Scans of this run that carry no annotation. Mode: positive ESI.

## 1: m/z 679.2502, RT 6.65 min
337.1036/54.6;337.2027/5.8;338.1056/12.3;365.1347/100.0;366.1376/25.1;367.1409/3.4;676.4016/3.3

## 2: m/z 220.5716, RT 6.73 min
77.0371/6.1;95.0497/5.2;105.0328/100.0;106.0355/9.6;160.9903/34.4;165.9940/9.0;179.0013/42.7;184.0048/13.2;197.0111/57.3;215.0211/45.5

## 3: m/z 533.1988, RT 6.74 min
105.0331/93.0;163.0744/100.0;301.1078/26.9;362.1259/50.3;381.0995/23.0;399.1099/52.8;400.1128/14.1;503.1362/93.1;504.1397/30.7;521.1469/26.6

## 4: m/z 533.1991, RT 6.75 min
105.0331/88.9;163.0746/100.0;301.1078/24.4;362.1255/40.3;381.1001/23.1;399.1100/55.5;400.1146/13.2;503.1359/80.8;504.1399/27.8;521.1465/31.1

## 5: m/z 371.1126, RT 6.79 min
95.0480/5.4;95.0855/7.5;97.0638/8.5;105.0333/100.0;106.0359/8.3;147.0798/5.2;149.0606/5.4;163.0745/29.3;164.0772/5.7;179.0006/9.6

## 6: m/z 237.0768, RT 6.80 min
77.0389/8.2;95.0835/6.8;105.0331/100.0;131.0004/13.6;149.0121/7.7;160.9891/21.9;163.0749/9.8;179.0009/16.9;197.0105/31.8;215.0221/35.8

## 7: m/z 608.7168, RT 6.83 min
89.0606/77.5;121.0657/51.8;133.0878/75.7;177.1133/43.1;247.2085/51.8;291.2343/33.6;365.1403/100.0;407.2078/37.8;451.2355/64.4;495.2627/37.1

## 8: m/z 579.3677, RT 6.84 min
89.0610/64.8;121.0659/42.0;133.0873/100.0;144.0783/27.4;177.1142/57.8;247.2083/54.6;365.1395/59.5;407.2075/39.3;451.2343/57.5;495.2646/29.0

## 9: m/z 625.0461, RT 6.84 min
477.9947/4.5;540.0124/12.5;558.0222/3.9;622.0362/100.0;623.0385/19.6;625.0386/5.8

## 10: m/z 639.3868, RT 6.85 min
89.0611/13.3;133.0869/17.9;177.1150/9.8;247.2080/10.8;365.1419/25.6;495.2622/7.7;636.3810/7.9;637.3759/13.1;637.7090/11.9;639.3865/100.0

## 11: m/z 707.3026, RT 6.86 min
365.1461/100.0;366.1492/24.3;367.1521/3.4;705.4410/22.7

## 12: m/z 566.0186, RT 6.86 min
89.0625/36.1;121.0681/22.9;133.0895/36.5;177.1166/21.4;247.2119/18.9;407.2148/19.3;451.2429/26.6;564.0057/100.0;564.3403/82.0;566.0110/98.9

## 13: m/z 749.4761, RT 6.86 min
89.0625/5.1;133.0893/11.6;166.0944/3.5;177.1166/7.0;247.2123/6.4;291.2397/5.3;451.2419/3.2;746.4589/6.0;746.9631/4.8;749.4685/100.0

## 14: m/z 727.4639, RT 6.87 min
89.0623/6.6;133.0894/10.9;144.0802/3.3;177.1166/7.1;247.2124/6.2;291.2394/5.5;451.2434/3.2;724.4445/7.4;724.9482/4.9;727.4550/100.0

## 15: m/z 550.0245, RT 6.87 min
89.0621/71.2;121.0676/100.0;133.0897/90.7;147.0839/26.7;177.1162/47.6;247.2119/54.0;277.1045/32.0;407.2133/41.7;451.2442/56.6;495.2672/36.8

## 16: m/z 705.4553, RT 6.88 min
89.0631/5.8;133.0906/8.8;177.1181/4.8;247.2143/6.3;291.2414/4.6;365.1485/81.6;366.1520/17.2;702.4371/6.8;702.9397/5.7;705.4460/100.0

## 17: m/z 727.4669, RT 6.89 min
89.0630/5.4;121.0688/2.9;133.0904/10.1;144.0815/3.2;177.1179/5.7;247.2139/5.4;291.2419/5.4;724.4504/5.5;724.9542/5.2;727.4609/100.0

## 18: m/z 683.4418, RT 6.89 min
89.0632/4.9;121.0691/3.1;133.0900/9.2;177.1180/5.3;247.2139/6.9;291.2428/4.2;365.1481/3.5;680.4234/7.7;680.9259/6.3;683.4326/100.0

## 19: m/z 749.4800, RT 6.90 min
89.0628/5.2;133.0906/10.1;166.0955/3.4;177.1182/4.6;247.2144/5.8;291.2420/5.1;451.2452/3.5;746.4642/6.6;746.9673/5.2;749.4747/100.0

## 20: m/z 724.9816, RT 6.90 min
89.0631/45.7;121.0685/28.2;133.0902/100.0;166.0962/23.7;177.1180/49.4;247.2136/64.9;291.2421/52.2;365.1477/23.4;407.2178/22.2;451.2454/24.9

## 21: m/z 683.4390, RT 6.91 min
89.0634/5.0;121.0691/3.2;133.0908/7.8;177.1184/4.5;247.2142/4.9;291.2421/3.6;680.4249/7.4;680.9265/6.7;681.4303/2.8;683.4340/100.0

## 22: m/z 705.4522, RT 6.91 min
89.0631/4.8;133.0908/7.8;177.1182/4.5;247.2147/5.1;291.2428/3.8;365.1494/24.6;366.1520/4.6;702.4380/6.6;702.9400/5.4;705.4477/100.0

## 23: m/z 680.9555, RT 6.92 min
89.0632/36.2;121.0693/24.1;133.0905/56.2;177.1183/31.9;247.2141/40.1;291.2422/32.1;337.1169/38.2;365.1491/100.0;366.1528/19.8;451.2471/17.7

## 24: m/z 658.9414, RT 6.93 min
89.0635/46.9;121.0692/32.4;133.0907/100.0;166.0964/23.8;177.1187/51.0;247.2142/53.9;291.2436/39.6;407.2178/22.9;451.2476/32.6;495.2767/20.0

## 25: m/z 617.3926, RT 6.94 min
89.0626/4.2;121.0685/3.8;133.0901/7.3;177.1170/3.4;247.2137/5.3;540.0244/9.4;614.3815/10.1;614.8820/8.5;615.3812/3.5;617.3886/100.0

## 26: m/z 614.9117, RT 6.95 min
89.0628/62.2;121.0684/46.3;133.0898/100.0;144.0810/20.7;147.0842/22.0;177.1176/50.3;247.2133/60.9;291.2408/54.3;407.2158/25.6;451.2452/33.5

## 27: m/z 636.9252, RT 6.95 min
89.0630/92.3;121.0683/56.9;133.0906/100.0;147.0852/33.0;165.0952/33.8;177.1176/55.1;247.2127/78.8;291.2409/66.2;407.2184/37.1;451.2443/41.6

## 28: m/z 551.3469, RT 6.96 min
89.0620/6.0;121.0681/7.8;133.0897/7.3;177.1170/4.7;247.2127/6.4;407.2167/3.8;548.3358/11.6;548.8397/9.7;549.3378/6.1;551.3459/100.0

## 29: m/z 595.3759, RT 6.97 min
89.0624/5.4;121.0682/5.5;133.0893/7.1;177.1175/3.6;247.2139/3.7;407.2162/3.0;592.3658/12.5;592.8677/7.5;593.3663/4.3;595.3745/100.0

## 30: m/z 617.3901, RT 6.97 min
133.0890/6.2;247.2126/5.7;476.0086/6.1;478.0031/9.9;540.0228/24.7;558.0331/8.2;614.3785/11.2;614.8812/6.5;615.3821/6.6;617.3873/100.0

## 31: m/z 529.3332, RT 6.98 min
89.0626/8.1;121.0684/7.2;133.0896/6.9;177.1155/5.5;247.2136/6.7;407.2178/5.3;526.3237/15.7;526.8276/15.2;527.3270/6.2;529.3315/100.0

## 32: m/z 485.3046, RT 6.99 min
121.0680/21.2;133.0890/13.2;207.0592/9.1;233.0738/10.5;247.2088/9.6;419.1881/14.8;482.2932/25.0;482.7954/32.1;483.2982/9.7;485.3027/100.0

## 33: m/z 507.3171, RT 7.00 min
89.0631/8.1;121.0684/13.7;133.0895/7.8;149.0645/6.2;247.2130/5.2;451.2409/6.6;504.3068/20.0;504.8130/13.9;505.3093/15.2;507.3191/100.0

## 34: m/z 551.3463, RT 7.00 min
89.0621/9.1;121.0679/9.0;133.0891/10.7;247.2118/6.6;407.2121/5.0;495.2693/5.1;548.3337/11.1;548.8391/12.9;549.3400/7.1;551.3465/100.0

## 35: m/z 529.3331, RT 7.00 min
89.0635/9.2;121.0665/13.2;133.0894/9.4;147.0841/4.6;247.2137/5.5;451.2462/4.7;526.3201/17.5;526.8239/12.4;527.3223/4.6;529.3303/100.0

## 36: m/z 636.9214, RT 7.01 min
89.0633/44.6;121.0678/46.5;133.0894/100.0;177.1161/49.6;247.2122/77.3;291.2393/27.7;337.1138/71.6;338.1170/24.8;365.1443/27.5;407.2121/25.2

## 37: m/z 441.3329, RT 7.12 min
89.0616/6.8;121.0680/18.7;121.1074/10.1;133.0886/9.6;147.1206/8.9;173.0980/6.8;239.1320/7.1;247.2146/14.1;387.1694/7.2;441.3297/100.0

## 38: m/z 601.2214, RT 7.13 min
133.0902/4.0;233.0845/35.1;234.0883/5.2;261.1165/2.5;365.1448/3.5;381.1045/32.5;382.1094/6.4;479.1819/6.9;480.1888/2.7;601.2209/100.0

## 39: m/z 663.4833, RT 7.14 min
133.0894/1.7;177.1169/0.8;184.0779/2.4;261.2310/0.8;337.1116/1.1;365.1452/3.0;661.4093/3.7;661.4659/10.0;661.9143/2.1;663.4837/100.0

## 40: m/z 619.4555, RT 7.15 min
393.9809/9.0;413.9893/6.6;415.9818/5.2;455.9989/7.9;476.0054/9.2;478.0020/16.1;540.0199/39.5;558.0315/13.7;617.4393/15.0;619.4557/100.0

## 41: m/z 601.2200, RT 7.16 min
133.0890/1.9;233.0842/25.8;234.0881/3.2;261.1170/2.0;381.1039/23.6;382.1077/5.7;421.1381/2.1;479.1783/18.4;480.1835/6.1;601.2200/100.0

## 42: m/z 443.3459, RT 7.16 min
89.0627/0.7;123.0438/1.1;123.0838/0.9;139.0796/0.7;191.1085/0.8;207.0597/0.9;289.1698/0.7;375.2085/0.6;441.3296/17.7;443.3459/100.0

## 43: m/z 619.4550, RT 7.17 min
393.9807/6.2;413.9890/3.3;415.9824/4.1;456.0002/5.4;476.0059/6.0;478.0024/12.1;540.0202/31.7;558.0298/9.8;617.4417/6.8;619.4552/100.0

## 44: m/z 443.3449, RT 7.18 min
97.0681/0.5;105.0356/0.6;119.0881/0.5;121.0667/1.1;123.0468/0.6;145.1047/0.7;149.0637/0.5;157.0206/0.8;441.3305/15.3;443.3459/100.0

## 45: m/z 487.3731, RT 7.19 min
89.0612/0.5;113.0619/0.5;121.0651/0.5;123.0828/0.5;133.0871/0.6;209.0827/0.6;363.1323/0.8;485.3565/13.2;487.3729/100.0

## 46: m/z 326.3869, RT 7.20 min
95.0189/1.5;95.0882/1.8;111.0480/0.9;123.0812/0.8;139.0115/1.0;184.2109/3.0;186.2263/25.7;187.2297/4.2;215.0305/1.1;326.3863/100.0

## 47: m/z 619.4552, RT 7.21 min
331.9627/2.2;393.9797/4.1;413.9862/2.5;415.9836/2.4;455.9989/3.3;476.0067/4.4;478.0014/7.1;540.0200/18.4;558.0308/6.0;619.4550/100.0

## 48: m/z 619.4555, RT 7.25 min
331.9616/1.1;393.9798/2.3;413.9871/1.5;415.9846/1.2;455.9986/1.8;476.0038/2.3;478.0013/4.0;540.0195/11.6;558.0302/3.8;619.4548/100.0

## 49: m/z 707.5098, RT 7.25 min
365.1454/1.2;366.1469/0.5;704.4341/0.5;705.4943/0.5;707.5093/100.0

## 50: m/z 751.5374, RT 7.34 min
751.5373/100.0

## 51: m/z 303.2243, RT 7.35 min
71.0148/38.9;89.0258/100.0;90.0281/3.5;99.0098/5.7;117.0216/3.7;145.0895/14.2

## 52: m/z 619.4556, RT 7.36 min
325.2067/0.6;393.9788/0.8;415.9831/0.5;455.9998/0.6;476.0057/0.8;478.0008/1.4;540.0192/3.8;558.0297/1.1;619.4550/100.0

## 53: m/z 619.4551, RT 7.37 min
393.9805/0.9;413.9853/0.6;415.9846/0.6;455.9992/0.8;476.0059/0.8;478.0020/1.6;540.0189/3.7;558.0311/1.2;619.4548/100.0

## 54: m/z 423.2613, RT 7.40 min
134.9872/19.8;152.9982/40.7;162.9827/40.3;180.9937/100.0;181.9972/4.6;199.0045/10.5;237.0575/4.0

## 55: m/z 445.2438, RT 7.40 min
179.0720/9.6;259.0399/9.5;315.1043/10.9;333.1154/6.6;343.1726/3.3;389.1791/13.7;443.3447/100.0;445.2429/27.9

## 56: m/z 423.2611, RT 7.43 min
134.9872/20.7;152.9982/45.8;162.9827/40.2;180.9936/100.0;181.9969/4.5;199.0045/10.1;237.0570/3.4

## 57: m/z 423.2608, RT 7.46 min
89.0621/4.3;134.9871/19.7;152.9982/40.5;162.9826/39.1;180.9934/100.0;181.9969/4.6;199.0048/10.3;237.0573/4.5

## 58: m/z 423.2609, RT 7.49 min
134.9872/14.0;152.9980/38.4;162.9825/36.8;180.9933/100.0;181.9967/3.9;199.0042/9.9;237.0568/3.9

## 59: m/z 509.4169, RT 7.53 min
85.1041/24.5;89.0617/100.0;133.0885/84.7;134.0920/10.7;177.1142/29.8;183.2122/8.7;195.0925/10.5;283.1831/11.3;296.1990/8.7;327.2069/9.3

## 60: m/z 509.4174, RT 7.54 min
85.1038/12.0;89.0619/100.0;97.0663/8.5;133.0886/63.5;134.0925/7.8;149.0636/11.1;177.1189/13.4;193.0881/7.3;274.1863/7.9;460.3167/8.8

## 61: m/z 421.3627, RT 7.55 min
89.0624/10.2;133.0893/8.8;134.9870/13.0;152.9977/36.6;162.9825/34.6;177.1174/3.7;180.9933/100.0;199.0051/9.2;237.0550/3.9

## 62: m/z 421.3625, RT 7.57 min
85.1038/6.7;89.0623/24.2;133.0887/22.6;134.9871/23.5;152.9983/48.8;162.9823/48.4;180.9936/100.0;199.0037/15.1;237.0601/6.4;419.3257/3.2

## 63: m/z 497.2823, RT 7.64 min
123.0833/8.3;133.0887/6.3;181.0887/7.4;193.0882/4.9;197.0813/5.7;237.1148/7.1;303.1901/5.9;367.1427/6.5;441.2195/17.5;497.2823/100.0

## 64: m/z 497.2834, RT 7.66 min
121.0627/9.0;123.0429/12.1;165.0577/9.2;179.1090/17.5;181.0868/10.0;235.1372/9.7;267.1227/17.8;307.1583/10.1;441.2179/15.4;497.2817/100.0

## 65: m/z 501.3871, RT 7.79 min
123.0447/1.6;123.0837/1.2;179.0709/1.0;181.0875/2.9;237.1122/1.8;255.1245/1.0;309.1721/1.0;499.2678/1.0;499.3869/20.1;501.3871/100.0

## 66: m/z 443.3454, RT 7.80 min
123.0439/13.4;125.0991/3.6;137.0600/3.8;151.0805/5.5;159.1195/3.4;181.0875/4.5;185.1340/3.8;197.0868/3.7;209.0800/5.1;443.3444/100.0

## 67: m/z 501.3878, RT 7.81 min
123.0443/2.8;123.0828/1.7;137.0606/1.6;179.1091/1.3;181.0875/2.3;195.1044/1.8;237.1135/1.4;255.1244/2.2;499.3871/19.8;501.3864/100.0

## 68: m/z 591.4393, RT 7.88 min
411.3706/100.0;412.3737/38.7;413.3780/5.2;429.3805/3.4;589.4403/18.7

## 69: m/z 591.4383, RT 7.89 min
411.3708/100.0;412.3742/35.3;413.3776/4.8;429.3819/4.3;589.4406/12.7

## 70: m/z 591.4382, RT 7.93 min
123.0452/6.5;195.1041/3.6;197.0831/4.4;337.1092/4.9;411.3703/100.0;412.3738/29.4;413.3767/8.1;429.3862/3.5;589.4404/52.9;591.4444/3.6

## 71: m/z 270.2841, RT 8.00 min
79.0581/5.4;102.0929/11.7;107.0872/3.6;109.1053/4.0;116.1099/5.5;123.0829/3.6;270.2837/100.0

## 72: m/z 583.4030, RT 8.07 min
123.0427/7.4;137.0603/5.6;181.0856/6.2;207.1036/5.9;209.0829/6.9;237.1122/5.0;267.1241/9.7;295.1194/5.9;337.1109/7.5;583.4042/100.0

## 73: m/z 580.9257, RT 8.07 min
117.0927/54.6;121.0637/64.9;123.0444/73.2;179.0695/54.6;181.0860/75.8;193.0873/73.7;209.0837/61.3;251.1298/65.5;337.1110/100.0;579.3478/68.0

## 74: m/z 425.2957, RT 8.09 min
95.0868/4.5;123.0450/8.9;123.0849/5.6;123.1193/7.8;137.0603/5.5;180.9955/6.1;181.0866/6.5;223.0969/7.9;423.2429/5.1;425.2943/100.0

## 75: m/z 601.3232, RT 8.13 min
179.0710/14.3;259.0386/17.4;315.1029/45.4;316.1061/8.2;471.1845/10.8;499.2535/14.4;527.2478/19.2;545.2584/15.8;546.2635/5.3;601.3224/100.0

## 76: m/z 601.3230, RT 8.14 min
179.0705/19.0;259.0391/26.5;315.1031/54.6;316.1058/7.7;471.1845/12.2;499.2538/18.0;527.2472/19.8;528.2515/7.1;545.2589/17.4;601.3223/100.0

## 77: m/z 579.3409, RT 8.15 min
152.9976/9.8;162.9818/9.2;180.9927/54.5;216.9930/14.9;219.0090/11.1;235.0045/41.0;244.9886/22.2;262.9996/100.0;264.0037/10.8;319.0627/13.4

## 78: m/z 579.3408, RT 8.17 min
152.9977/10.5;162.9821/13.0;180.9929/63.1;216.9934/13.7;219.0090/10.9;235.0047/44.3;244.9892/23.1;263.0000/100.0;264.0027/9.8;319.0636/12.1

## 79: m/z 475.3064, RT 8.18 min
109.1027/8.6;123.0434/11.6;199.0237/6.8;251.0519/100.0;252.0537/12.8;307.1138/94.7;308.1171/15.0;363.1797/67.0;364.1867/13.0;419.2366/7.8

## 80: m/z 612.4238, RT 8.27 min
123.0448/10.4;195.1007/4.6;209.0818/5.3;237.1142/8.0;253.1072/4.9;255.1247/4.8;269.1405/5.1;295.1184/5.2;337.1128/6.2;612.4240/100.0

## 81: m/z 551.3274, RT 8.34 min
123.0447/2.2;449.2624/10.4;450.2632/5.4;451.2746/4.4;477.2527/10.6;478.2586/2.2;495.2655/3.6;496.2664/2.4;549.3128/4.3;551.3287/100.0

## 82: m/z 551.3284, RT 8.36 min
123.0421/8.2;137.0585/6.6;225.0486/7.2;285.0119/7.0;299.0701/7.9;355.0743/15.0;449.2583/10.8;477.2542/14.5;495.2655/7.8;551.3280/100.0

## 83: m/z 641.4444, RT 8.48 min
123.0431/3.6;137.0587/3.7;181.0869/3.3;195.1003/3.2;197.0817/3.0;253.1063/3.6;329.1592/2.9;337.1097/4.2;389.2596/2.8;641.4445/100.0

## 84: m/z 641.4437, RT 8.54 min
121.0648/6.7;123.0443/12.4;137.0587/8.6;181.0870/6.8;195.1030/7.5;197.0810/11.2;253.1098/6.9;255.1261/11.5;337.1083/12.9;641.4448/100.0

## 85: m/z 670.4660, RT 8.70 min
117.0937/3.1;123.0431/5.3;181.0841/3.0;195.0986/2.5;255.1259/4.1;329.1628/2.5;365.1397/2.5;389.2563/3.6;447.3016/2.9;670.4645/100.0

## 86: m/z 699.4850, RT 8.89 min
117.0939/2.6;123.0432/5.1;175.1354/2.2;195.1019/3.2;267.1259/2.2;389.2522/2.9;563.3865/2.7;621.4233/2.1;679.4654/2.4;699.4854/100.0

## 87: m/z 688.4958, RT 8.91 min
115.0774/55.2;117.0928/100.0;123.0425/67.6;175.1352/83.0;209.0793/45.5;329.1638/47.3;389.2577/56.1;447.2988/58.1;505.3386/84.1;563.3817/51.1

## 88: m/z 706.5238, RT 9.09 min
87.0456/34.6;99.0806/40.5;115.0774/43.8;117.0917/65.2;123.0439/55.8;175.1333/52.6;184.0756/100.0;197.0801/33.9;365.1426/69.3;703.4717/41.2

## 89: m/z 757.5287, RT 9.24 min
117.0924/4.0;123.0429/2.7;175.1329/2.5;184.0757/7.6;389.2539/2.9;447.2974/3.6;505.3422/3.1;563.3824/3.1;621.4273/3.1;757.5270/100.0

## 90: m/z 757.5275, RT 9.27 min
117.0919/3.3;123.0427/2.9;175.1351/2.2;184.0757/5.5;237.1108/2.2;389.2566/3.0;447.3001/2.4;505.3403/3.4;563.3862/2.5;757.5263/100.0

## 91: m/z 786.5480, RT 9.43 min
117.0912/2.4;123.0418/2.4;175.1341/2.2;184.0751/6.4;389.2553/3.0;447.2979/3.6;505.3409/2.7;563.3788/2.5;621.4215/2.4;786.5472/100.0

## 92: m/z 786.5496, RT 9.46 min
117.0917/2.8;157.1024/2.3;175.1346/2.3;184.0756/3.9;389.2559/3.0;447.2989/3.9;505.3404/2.6;563.3835/2.5;679.4692/2.3;786.5481/100.0

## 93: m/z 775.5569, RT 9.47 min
115.0765/43.5;117.0922/100.0;175.1339/66.7;389.2526/67.3;447.2965/78.3;505.3415/83.1;563.3836/62.0;621.4250/46.9;679.4658/55.1;737.5101/46.7

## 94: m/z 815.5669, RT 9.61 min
117.0917/2.8;175.1342/2.7;184.0764/2.5;389.2542/2.8;447.2968/4.0;505.3394/3.4;563.3817/3.5;621.4258/3.2;679.4671/3.0;815.5684/100.0

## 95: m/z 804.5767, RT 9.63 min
115.0767/52.2;117.0918/80.2;175.1340/93.2;389.2549/75.5;447.2964/100.0;505.3386/66.4;563.3850/52.4;621.4250/64.9;679.4692/50.2;737.5135/52.6

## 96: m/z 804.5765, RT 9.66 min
115.0769/67.2;117.0922/100.0;175.1339/80.2;389.2535/99.6;447.2964/94.7;505.3405/72.8;563.3817/56.8;621.4227/52.9;679.4694/61.3;737.5110/44.6

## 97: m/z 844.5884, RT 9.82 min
117.0913/2.7;186.1257/2.7;389.2547/3.3;447.2975/3.7;505.3375/3.5;563.3827/3.4;621.4272/3.2;679.4677/3.2;737.5063/2.9;844.5891/100.0

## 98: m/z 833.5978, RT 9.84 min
115.0761/48.8;117.0920/100.0;175.1345/84.8;389.2556/74.5;447.2979/83.9;505.3383/93.8;563.3823/78.3;621.4255/61.3;679.4654/59.6;737.5110/59.1

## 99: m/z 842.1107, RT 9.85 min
117.0917/75.1;157.1034/44.2;175.1333/74.3;389.2557/86.9;447.2960/100.0;505.3378/78.6;563.3828/79.4;621.4241/68.7;679.4708/73.3;737.5086/68.9

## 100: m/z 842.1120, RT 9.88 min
117.0920/100.0;175.1336/72.4;389.2537/68.7;447.2957/88.7;505.3386/95.4;563.3826/97.0;621.4235/92.4;679.4651/93.0;737.5079/85.4;795.5544/49.4

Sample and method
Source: Homo sapiens
MS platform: maXis
Study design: Preterm infants born to mothers with or without a history of asthma were followed in the NICU. Stool (FS) and breast milk feed (BMS) samples were profiled by untargeted LC-MS/MS to compare metabolomes between maternal asthma and control groups over the first weeks of life.
Clinical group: preterm infant
Method: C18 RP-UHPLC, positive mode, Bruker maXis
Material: infant stool
Data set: CMI - IPH - The Association Between Milk Feedings in the Preterm Population
